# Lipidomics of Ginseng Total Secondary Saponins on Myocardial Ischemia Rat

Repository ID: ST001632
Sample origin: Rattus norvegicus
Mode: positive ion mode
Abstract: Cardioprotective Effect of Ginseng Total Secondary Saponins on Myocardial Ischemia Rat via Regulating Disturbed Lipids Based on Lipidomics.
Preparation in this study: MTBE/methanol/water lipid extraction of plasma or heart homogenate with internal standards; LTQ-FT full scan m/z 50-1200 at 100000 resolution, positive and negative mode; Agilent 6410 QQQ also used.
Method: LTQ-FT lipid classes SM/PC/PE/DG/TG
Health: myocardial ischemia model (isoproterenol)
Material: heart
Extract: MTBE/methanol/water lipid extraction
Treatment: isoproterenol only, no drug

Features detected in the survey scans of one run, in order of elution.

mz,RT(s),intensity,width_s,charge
489.242,92,3.5e3,4,-
702.497,190,2.4e3,5,-
837.653,206,3.7e3,4,-
905.679,211,3.0e3,5,-
816.583,228,1.5e3,7,-
415.169,236,3.2e3,5,-
809.621,243,1.2e3,7,-
696.537,259,2.9e3,14,-
809.622,291,1.4e3,26,-
793.599,294,2.0e3,9,-
793.598,313,1.9e3,10,-
793.599,345,1.8e3,29,-
752.249,347,2.2e3,9,-
809.621,374,1.7e3,5,-
793.597,380,2.1e3,8,-
680.316,402,3.7e3,16,-
685.271,402,2.9e3,8,-
468.308,408,4.4e3,7,-
810.625,412,2.6e3,14,-
603.252,413,1.4e3,14,-
588.409,414,1.8e3,6,-
588.409,420,1.8e3,5,-
816.583,423,3.6e3,7,-
810.625,430,3.1e3,9,-
640.336,439,2.7e3,5,-
905.679,439,2.1e3,6,-
816.584,441,4.3e3,9,-
665.267,441,3.1e3,6,-
452.277,444,3.6e3,7,-
685.234,523,3.3e3,12,-
828.443,532,3.3e3,6,-
603.269,533,3.1e3,5,-
547.356,534,4.0e3,4,-
810.625,537,3.7e3,26,-
485.264,566,4.4e3,5,-
438.298,568,4.2e3,6,-
466.329,573,4.1e3,6,-
503.355,573,3.8e3,8,-
703.499,573,3.7e3,14,-
539.353,574,4.3e3,6,-
704.265,576,3.8e3,19,-
441.188,578,3.0e3,18,-
534.355,579,2.7e3,9,-
544.340,579,2.5e3,13,-
712.245,580,3.6e3,15,-
645.210,581,2.3e3,11,-
827.439,582,2.9e3,6,-
518.321,583,3.7e3,8,-
681.517,584,3.9e3,11,-
588.409,586,2.3e3,10,-
439.282,591,4.1e3,6,-
712.245,594,2.6e3,8,-
701.474,596,1.5e3,8,-
544.340,599,2.4e3,16,-
439.133,604,3.2e3,7,-
704.264,608,3.1e3,9,-
588.409,608,3.0e3,7,-
578.418,610,3.9e3,4,-
603.269,611,3.6e3,20,-
717.467,611,2.2e3,13,-
697.541,614,3.8e3,7,-
566.427,621,3.2e3,4,-
704.264,627,3.7e3,10,-
881.738,1004,3.7e3,6,-
906.684,1006,3.8e3,6,-
876.801,1045,3.4e3,9,-
944.861,1050,3.7e3,9,-
697.541,1056,4.1e3,12,-
803.542,1056,3.8e3,14,-
792.552,1056,3.7e3,8,-
718.471,1058,3.3e3,11,-
413.266,1062,3.4e3,6,-
816.583,1064,4.4e3,15,-
679.489,1066,2.1e3,11,-
885.789,1078,3.8e3,7,-
810.599,1087,3.9e3,15,-
815.491,1095,3.0e3,6,-
792.558,1095,2.0e3,15,-
804.546,1096,3.2e3,8,-
874.785,1097,3.8e3,8,-
679.489,1097,2.8e3,12,-
946.879,1098,3.6e3,8,-
679.488,1107,2.2e3,10,-
876.803,1110,3.6e3,7,-
815.491,1114,3.1e3,14,-
679.445,1127,2.0e3,13,-
874.784,1136,3.5e3,6,-
703.499,1143,3.1e3,13,-
718.470,1147,3.9e3,20,-
588.409,1148,3.7e3,16,-
819.515,1158,4.2e3,8,-
815.491,1159,3.4e3,28,-
566.428,1164,4.2e3,12,-
679.490,1168,1.9e3,9,-
803.542,1172,4.3e3,8,-
963.915,1172,4.2e3,9,-
874.787,1172,3.0e3,6,-
936.896,1174,4.0e3,11,-
591.240,1177,3.6e3,17,-
566.428,1185,3.8e3,18,-
810.600,1187,2.1e3,9,-
588.408,1190,3.7e3,4,-
905.679,1191,3.8e3,21,-
819.516,1192,3.3e3,17,-
830.551,1193,4.2e3,15,-
697.540,1194,3.7e3,28,-
718.470,1195,4.3e3,15,-
815.491,1196,3.6e3,12,-
566.428,1202,3.2e3,12,-
718.470,1208,3.8e3,14,-
588.409,1220,3.5e3,9,-
815.491,1221,3.1e3,4,-
591.240,1223,2.7e3,16,-
815.490,1240,4.1e3,11,-
697.540,1240,4.3e3,14,-
566.428,1247,3.6e3,22,-
442.192,1252,3.2e3,8,-
816.585,1258,3.1e3,8,-
815.490,1259,3.9e3,4,-
681.518,1264,4.3e3,41,-
819.516,1289,3.9e3,61,-
588.410,1293,3.5e3,11,-
812.654,1297,2.9e3,12,-
697.541,1304,3.5e3,12,-
403.233,1309,4.1e3,35,-
718.470,1311,4.2e3,35,-
794.601,1311,4.1e3,16,-
566.427,1311,3.4e3,18,-
804.546,1311,3.0e3,15,-
442.192,1314,3.5e3,13,-
703.500,1314,3.1e3,16,-
812.655,1314,3.0e3,8,-
697.541,1315,3.4e3,12,-
830.551,1315,3.0e3,10,-
588.409,1317,3.4e3,13,-
905.679,1318,3.2e3,16,-
591.240,1321,3.0e3,22,-
794.602,1332,4.0e3,13,-
697.540,1332,3.2e3,7,-
566.427,1332,2.9e3,11,-
718.470,1332,2.6e3,7,-
812.654,1333,3.4e3,20,-
703.499,1346,2.2e3,6,-
718.469,1350,3.8e3,4,-
442.192,1356,2.9e3,13,-
792.564,1364,1.6e3,7,-
681.517,1368,2.8e3,10,-
815.490,1368,2.4e3,17,-
463.319,1369,2.3e3,13,-
697.542,1375,2.6e3,9,-
442.192,1379,2.8e3,11,-
697.540,1386,3.2e3,4,-
591.241,1394,3.2e3,16,-
697.541,1395,3.3e3,8,-
703.499,1398,3.5e3,18,-
679.489,1398,1.6e3,10,-
403.233,1406,4.0e3,10,-
830.551,1413,4.2e3,18,-
819.517,1416,4.0e3,6,-
905.679,1422,2.9e3,7,-
819.516,1435,4.1e3,12,-
